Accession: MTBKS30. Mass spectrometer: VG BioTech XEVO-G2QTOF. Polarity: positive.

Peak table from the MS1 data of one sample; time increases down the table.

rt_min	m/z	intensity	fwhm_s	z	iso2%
4.41	450.118	5.5e2	1	-	-
4.41	723.301	5.0e2	2	-	-
4.42	723.287	7.2e2	1	-	-
4.42	576.272	6.2e2	1	-	-
4.42	788.193	5.3e2	1	-	-
4.42	479.112	7.6e2	1	-	-
4.42	417.276	5.1e2	1	-	-
4.42	416.267	1.3e3	2	-	-
4.42	662.230	8.9e2	2	-	-
4.42	606.275	7.7e2	2	-	-
4.42	835.277	5.6e2	1	-	-
4.43	411.167	5.4e2	1	-	-
4.43	372.206	5.3e2	1	-	-
4.43	604.258	1.2e3	4	1	-
4.43	662.245	5.9e2	1	-	-
4.43	604.265	9.4e2	1	-	-
4.43	527.193	6.8e2	1	-	-
4.43	662.221	6.4e2	1	-	-
4.43	173.133	6.1e2	2	-	-
4.43	410.166	5.6e2	3	-	-
4.43	639.194	5.5e2	1	-	-
4.44	151.112	9.7e2	2	-	-
4.44	479.114	7.8e2	1	-	-
4.44	375.240	5.3e2	1	-	-
4.44	834.274	9.6e2	2	-	-
4.44	527.184	6.5e2	1	-	-
4.44	509.187	5.0e2	2	-	-
4.44	163.148	8.3e2	3	-	-
4.44	251.139	6.0e2	2	-	-
4.44	1354.465	5.5e2	1	-	-
4.44	416.263	1.4e3	2	1	-
4.45	265.178	1.0e3	1	-	-
4.45	416.270	1.0e3	1	1	-
4.45	652.236	4.6e2	1	-	-
4.45	1019.408	1.2e3	1	-	-
4.45	265.181	8.4e2	2	-	-
4.45	583.228	6.2e2	1	1	-
4.46	690.236	5.2e2	1	1	-
4.46	639.200	4.7e2	1	-	-
4.46	606.273	6.3e2	4	-	-
4.46	834.262	9.6e2	1	-	-
4.46	565.218	6.1e2	1	-	-
4.46	509.178	6.0e2	2	-	-
4.46	535.105	8.9e2	1	-	-
4.47	678.261	8.4e2	1	-	-
4.47	535.110	1.3e3	2	1	-
4.47	707.231	4.7e2	1	-	-
4.47	265.176	7.3e2	1	-	-
4.47	500.206	6.4e2	1	-	-
4.47	651.232	5.7e2	1	1	-
4.47	314.141	5.2e2	2	-	-
4.47	689.225	4.8e2	2	-	-
4.47	583.216	8.2e2	1	-	-
4.48	565.209	5.3e2	1	1	-
4.48	834.277	1.4e3	3	-	-
4.48	606.265	5.5e2	1	-	-
4.48	690.257	4.8e2	1	-	-
4.48	163.036	5.5e2	1	-	-
4.48	111.020	5.3e2	1	-	-
4.49	707.225	6.2e2	1	1	-
4.49	835.270	7.7e2	2	1	-
4.49	651.229	5.9e2	1	1	-
4.49	689.238	5.7e2	1	-	-
4.49	650.204	1.1e3	1	-	-
4.49	272.064	7.7e2	2	-	-
4.49	632.201	5.7e2	0	-	-
4.49	580.426	4.6e2	2	-	-
4.49	835.284	5.8e2	2	-	-
4.49	707.214	9.0e2	1	-	-
4.49	583.222	5.0e2	1	-	-
4.49	680.247	4.8e2	3	-	-
4.50	677.248	7.4e2	3	-	-
4.50	661.246	5.4e2	2	-	-
4.50	565.154	5.1e2	3	-	-
4.50	251.138	4.6e2	2	-	-
4.50	660.231	4.7e2	1	-	-
4.51	772.200	5.9e2	2	-	-
4.51	625.170	1.3e3	1	-	-
4.51	596.315	6.3e2	2	-	-
4.52	672.202	1.5e3	1	-	-
4.52	626.160	6.9e2	2	-	-
4.52	660.232	5.5e2	1	-	-
4.52	643.173	5.8e2	3	-	-
4.52	638.247	5.4e2	1	-	-
4.52	964.516	7.9e2	1	-	-
4.52	527.193	1.3e3	2	1	-
4.52	661.255	7.0e2	0	-	-
4.52	1021.406	6.9e2	1	-	-
4.52	643.164	5.8e2	2	-	-
4.52	147.116	4.7e2	3	-	-
4.53	625.160	1.5e3	4	-	-
4.53	121.101	6.0e2	3	-	-
4.53	435.124	9.5e2	1	-	-
4.53	164.039	5.6e2	1	-	-
4.53	107.085	5.5e2	3	-	-
4.53	225.598	5.0e2	1	-	-
4.53	965.506	5.0e2	1	-	-
4.53	1060.421	1.2e3	2	1	27
4.53	393.188	8.2e2	3	1	-
4.53	1337.444	5.6e2	2	-	-
4.53	410.165	1.4e3	2	-	-
4.53	450.112	7.0e2	2	-	-
4.53	510.191	5.1e2	2	-	-
4.53	576.277	8.6e2	1	-	-
4.53	545.200	8.2e2	1	-	-
4.53	424.118	6.4e2	2	-	-
4.53	135.115	4.6e2	3	-	-
4.53	135.080	1.3e3	3	1	-
4.53	606.255	9.1e2	1	-	-
4.53	411.165	8.5e2	3	-	-
4.53	193.161	6.2e2	1	-	-
4.53	1337.418	5.8e2	1	-	-
4.54	651.218	1.5e3	2	1	-
4.54	163.148	1.2e3	3	1	-
4.54	509.182	1.2e3	3	-	-
4.54	1021.435	9.0e2	2	-	-
4.54	692.232	7.3e2	2	-	-
4.54	410.166	1.5e3	1	-	-
4.54	777.258	1.4e3	3	-	-
4.54	742.409	8.1e2	1	-	-
4.54	193.158	6.3e2	2	-	-
4.54	353.198	6.2e2	2	-	-
4.54	757.198	6.1e2	3	-	-
4.54	450.108	5.3e2	1	-	-
4.54	509.190	7.7e2	1	-	-
4.54	175.149	5.6e2	3	-	-
4.54	646.281	4.8e2	1	-	-
4.54	631.200	1.4e3	1	-	-
4.55	164.037	5.8e2	2	-	-
4.55	757.188	5.0e2	1	-	-
4.55	678.240	1.1e3	1	-	-
4.55	812.278	6.5e2	1	-	-
4.55	606.264	1.3e3	2	-	-
4.55	818.219	6.6e2	1	-	-
4.56	207.138	6.0e2	2	-	-
4.56	491.167	4.7e2	1	-	-
4.56	1337.427	7.0e2	1	-	-
4.56	207.068	6.2e2	2	-	-
4.56	651.216	1.5e3	1	-	-
4.56	527.191	1.0e3	3	1	-
4.56	251.137	5.2e2	3	-	-
4.57	1019.420	1.3e3	0	1	-
4.57	812.286	5.7e2	1	-	-
4.57	664.205	5.6e2	2	-	-
4.57	560.263	4.9e2	2	-	-
4.57	225.151	4.9e2	1	-	-
4.57	509.179	8.8e2	1	-	-
4.57	545.193	7.1e2	1	-	-
4.57	651.226	1.0e3	2	1	-
4.57	818.231	6.6e2	3	-	-
4.57	664.219	6.2e2	1	-	-
4.57	110.019	5.0e2	3	-	-
4.58	606.265	8.8e2	1	-	-
4.58	629.161	7.0e2	1	-	-
4.58	705.244	1.2e3	1	-	-
4.58	192.149	6.5e2	1	-	-
4.58	625.169	4.8e2	1	-	-
4.58	834.275	5.3e2	1	-	-
4.58	630.270	4.6e2	2	-	-
4.58	678.243	1.1e3	2	1	-
4.58	449.111	8.9e2	1	-	-
4.58	651.207	4.9e2	2	-	-
4.58	545.204	1.1e3	3	-	-
4.58	705.219	8.9e2	1	-	-
4.59	535.108	1.2e3	3	1	-
4.59	664.204	9.7e2	3	-	-
4.59	745.227	5.4e2	3	-	-
4.59	111.020	5.2e2	6	-	-
4.59	409.168	4.8e2	1	-	-
4.59	812.276	7.8e2	2	-	-
4.59	834.264	7.1e2	2	1	-
4.59	159.064	6.1e2	3	-	-
4.59	636.236	6.1e2	1	-	-
4.59	265.180	8.5e2	2	-	-
4.59	466.132	5.3e2	1	-	-
4.59	817.209	8.6e2	1	-	-
4.59	535.098	8.2e2	2	-	-
4.59	672.219	5.4e2	1	-	-
4.60	527.181	5.5e2	1	-	-
4.60	678.225	6.1e2	1	-	-
4.60	706.234	8.3e2	2	1	-
4.60	834.290	5.3e2	1	-	-
4.60	535.118	6.5e2	1	-	-
4.61	608.292	5.4e2	1	-	-
4.61	646.259	6.8e2	1	-	-
4.61	159.067	5.0e2	2	-	-
4.61	163.038	6.7e2	2	-	-
4.61	449.105	1.1e3	2	-	-
4.61	207.065	8.8e2	3	-	-
4.61	433.112	6.5e2	1	-	-
4.62	158.961	8.5e2	6	-	-
4.62	705.234	1.2e3	1	-	-
4.62	649.229	8.1e2	1	-	-
4.62	207.069	5.9e2	1	-	-
4.63	588.267	6.1e2	1	-	-
4.63	191.138	5.9e2	1	-	-
4.63	630.207	9.3e2	0	-	-
4.63	620.251	5.4e2	1	-	-
4.63	233.190	5.1e2	1	-	-
4.63	608.283	4.6e2	1	-	-
4.63	842.297	6.0e2	1	-	-
4.63	665.374	5.8e2	1	-	-
4.64	119.085	9.2e2	3	-	-
4.64	465.184	8.7e2	2	-	-
4.64	629.167	5.0e2	2	-	-
4.64	629.154	1.1e3	3	-	-
4.64	678.268	4.9e2	2	-	-
4.64	588.277	5.2e2	2	-	-
4.64	588.251	5.4e2	1	-	-
4.65	605.265	1.0e3	2	-	-
4.65	629.146	1.0e3	1	-	-
4.65	465.195	8.8e2	1	-	-
4.65	565.123	5.4e2	1	-	-
4.65	209.149	4.8e2	1	-	-
4.65	1016.369	1.1e3	1	1	-
4.65	465.175	5.1e2	1	-	-
4.65	635.228	1.6e3	1	-	-
4.65	631.222	6.8e2	1	-	-
4.65	1016.354	9.2e2	2	1	-
4.65	651.238	1.3e3	2	1	-
4.66	509.184	7.9e2	2	1	-
4.66	209.156	7.3e2	1	-	-
4.66	605.274	5.2e2	1	-	-
4.66	665.386	5.1e2	1	-	-
4.66	590.269	9.3e2	1	-	-
4.66	748.259	5.0e2	1	-	-
4.66	465.192	5.0e2	1	1	-
4.67	631.189	1.2e3	1	-	-
4.67	590.277	8.7e2	3	-	-
4.67	590.285	8.8e2	3	-	-
4.67	509.178	7.2e2	1	-	-
4.67	664.211	6.0e2	1	-	-
4.67	636.218	5.2e2	1	-	-
4.67	707.296	5.0e2	3	-	-
4.67	707.285	5.1e2	3	-	-
4.68	1128.459	6.4e2	3	-	-
4.68	664.200	1.1e3	2	-	-
4.68	631.218	7.8e2	2	-	-
4.68	451.122	5.1e2	2	-	-
4.68	662.247	1.4e3	3	-	-
4.71	662.261	6.0e2	3	-	-
4.71	642.242	6.0e2	3	-	-
4.71	330.134	5.2e2	2	-	-
4.71	1205.368	4.8e2	1	-	-
4.71	787.327	1.1e3	2	1	-
4.71	539.345	8.2e2	3	-	-
4.71	606.277	6.7e2	2	-	-
4.72	649.288	5.6e2	1	-	-
4.72	645.169	1.4e3	2	1	-
4.72	625.155	1.1e3	2	-	-
4.72	630.285	5.9e2	1	-	-
4.72	207.066	8.2e2	4	-	-
4.72	458.203	6.4e2	1	-	-
4.72	528.194	6.1e2	1	-	-
4.72	330.136	5.3e2	1	-	-
4.72	527.203	1.0e3	1	-	-
4.72	527.177	8.5e2	1	-	-
4.72	648.274	8.4e2	1	-	-
4.73	565.203	5.6e2	1	-	-
4.73	175.148	5.3e2	4	-	-
4.73	636.249	4.9e2	4	-	-
4.73	665.200	4.8e2	1	-	-
4.73	630.272	9.8e2	3	-	-
4.73	620.276	6.4e2	1	-	-
4.73	439.196	5.3e2	1	-	-
4.73	706.232	4.8e2	0	-	-
4.73	634.231	7.1e2	1	-	-
4.73	621.236	4.7e2	1	-	-
4.73	630.256	4.7e2	1	-	-
4.73	509.183	8.9e2	5	-	-
4.73	664.205	8.3e2	1	-	-
4.73	201.164	6.3e2	3	-	-
4.74	439.203	6.4e2	1	-	-
4.74	509.165	5.1e2	1	-	-
4.74	133.101	6.4e2	3	-	-
4.74	421.185	5.8e2	1	-	-
4.75	633.209	1.2e3	1	-	-
4.75	788.295	7.7e2	1	1	-
4.75	417.156	5.5e2	4	-	-
4.75	630.283	5.2e2	1	-	-
4.75	620.266	1.3e3	1	-	-
4.75	707.283	7.7e2	1	-	-
4.75	602.242	8.2e2	1	-	-
4.75	788.330	7.3e2	1	-	-
4.75	439.195	7.2e2	1	-	-
4.75	692.238	4.9e2	2	1	-
4.75	788.310	1.2e3	3	-	-
4.75	650.205	5.3e2	1	-	-
4.75	805.296	5.0e2	1	-	-
4.75	565.210	1.5e3	3	1	14
4.75	620.239	1.2e3	1	-	-
4.75	805.326	7.7e2	3	-	-
4.75	614.155	6.8e2	1	-	-
4.76	621.270	4.6e2	1	-	-
4.76	163.037	6.0e2	3	-	-
4.76	818.309	8.8e2	1	-	-
4.76	439.186	4.9e2	2	-	-
4.76	631.200	6.4e2	2	-	-
4.76	602.251	4.9e2	1	-	-
4.76	643.153	9.8e2	1	-	-
4.76	705.246	8.6e2	1	-	-
4.77	705.218	1.3e3	1	-	-
4.77	819.304	8.3e2	1	-	-
4.77	565.224	7.6e2	1	-	-
4.77	805.300	5.1e2	1	1	-
4.77	662.222	5.0e2	1	-	-
4.77	633.239	9.1e2	1	-	-
4.77	820.288	8.1e2	1	-	-
4.77	706.226	8.9e2	1	-	-
4.77	433.105	7.1e2	0	-	-
4.78	787.298	1.0e3	2	-	-
4.78	635.229	5.3e2	3	-	-
4.79	652.200	4.8e2	1	-	-
4.79	1297.415	9.0e2	1	-	-
4.79	1104.419	8.0e2	2	1	-
4.79	527.203	4.6e2	1	-	-
4.79	1105.408	6.4e2	1	-	-
4.79	706.235	4.9e2	1	-	-
4.79	1296.400	6.9e2	1	-	-
4.79	1104.436	4.9e2	1	-	-
4.79	1296.419	1.1e3	1	-	-
4.79	457.199	5.8e2	1	-	-
4.79	110.019	4.7e2	1	-	-
4.80	111.020	6.6e2	10	-	-
4.80	635.239	8.0e2	2	-	-
4.80	433.113	7.7e2	3	-	-
4.80	1104.398	9.3e2	1	-	-
4.80	620.245	8.6e2	1	-	-
4.80	457.207	8.4e2	1	-	-
4.80	643.244	5.8e2	1	-	-
4.80	706.210	6.0e2	2	-	-
4.81	1295.411	8.5e2	0	-	-
4.81	509.189	6.8e2	1	-	-
4.81	834.281	1.2e3	3	-	-
4.81	665.244	6.0e2	1	-	-
4.81	805.313	9.8e2	2	-	-
4.81	1337.459	8.0e2	1	-	-
4.81	762.260	1.1e3	3	-	-
4.81	835.289	6.8e2	2	-	-
4.82	762.242	8.1e2	0	-	-
4.82	1338.432	1.4e3	2	1	-
4.82	1339.430	7.3e2	2	-	-
4.82	834.266	1.3e3	1	-	-
4.82	565.225	1.2e3	2	-	-
4.82	251.139	5.7e2	2	-	-
4.82	509.183	1.4e3	1	-	-
4.82	673.220	9.2e2	1	-	-
4.83	566.209	1.3e3	1	-	-
4.83	467.251	5.2e2	1	-	-
4.83	693.226	1.4e3	3	-	-
4.83	835.274	6.9e2	2	-	-
4.83	527.189	4.8e2	0	-	-
4.83	643.252	4.6e2	2	-	-
4.83	817.319	4.8e2	1	-	-
4.83	788.311	4.7e2	1	-	-
4.84	509.179	1.6e3	2	-	-
4.84	567.215	4.9e2	2	-	-
4.85	672.224	1.3e3	2	-	-
4.85	449.105	7.0e2	3	-	-
4.85	467.240	5.2e2	1	-	-
4.85	788.328	4.7e2	2	-	-
4.85	663.260	1.2e3	2	-	-
4.85	673.231	6.7e2	1	-	-
4.85	709.302	5.6e2	2	-	-
4.86	787.308	1.3e3	1	-	-
4.86	1048.584	6.0e2	1	-	-
4.86	527.195	5.6e2	1	-	-
4.86	709.292	4.6e2	1	-	-
4.86	1338.422	1.3e3	1	1	-
4.86	495.164	6.0e2	1	-	-
4.86	1354.500	5.5e2	1	1	-
4.86	787.333	5.6e2	1	-	-
4.87	562.424	9.2e2	2	-	-
4.87	527.214	4.8e2	2	-	-
4.87	1337.412	1.2e3	2	-	-
4.87	1338.456	8.2e2	1	-	-
4.87	652.214	5.2e2	1	-	-
4.87	631.220	6.7e2	1	-	-
4.87	509.186	8.0e2	1	-	-
4.87	663.240	5.6e2	1	1	-
4.87	808.327	5.5e2	2	-	-
4.87	208.071	4.7e2	2	-	-
4.88	1337.433	1.3e3	1	-	-
4.88	779.246	4.7e2	2	-	-
4.88	1208.353	1.4e3	2	1	24
4.88	673.242	6.0e2	1	-	-
4.88	1058.421	5.2e2	1	1	-
4.88	1296.402	6.4e2	1	-	-
4.88	779.261	5.0e2	4	-	-
4.88	1295.434	9.1e2	1	-	-
4.88	561.172	6.6e2	1	-	-
4.88	1208.385	8.8e2	1	-	-
4.88	527.186	8.3e2	1	1	-
4.88	1209.367	6.4e2	1	1	-
4.88	543.155	5.9e2	2	-	-
4.88	1295.378	5.4e2	1	-	-
4.89	1275.362	7.3e2	2	-	-
4.89	1276.386	7.1e2	1	-	-
4.89	1186.566	9.6e2	1	-	-
4.89	779.270	5.4e2	1	-	-
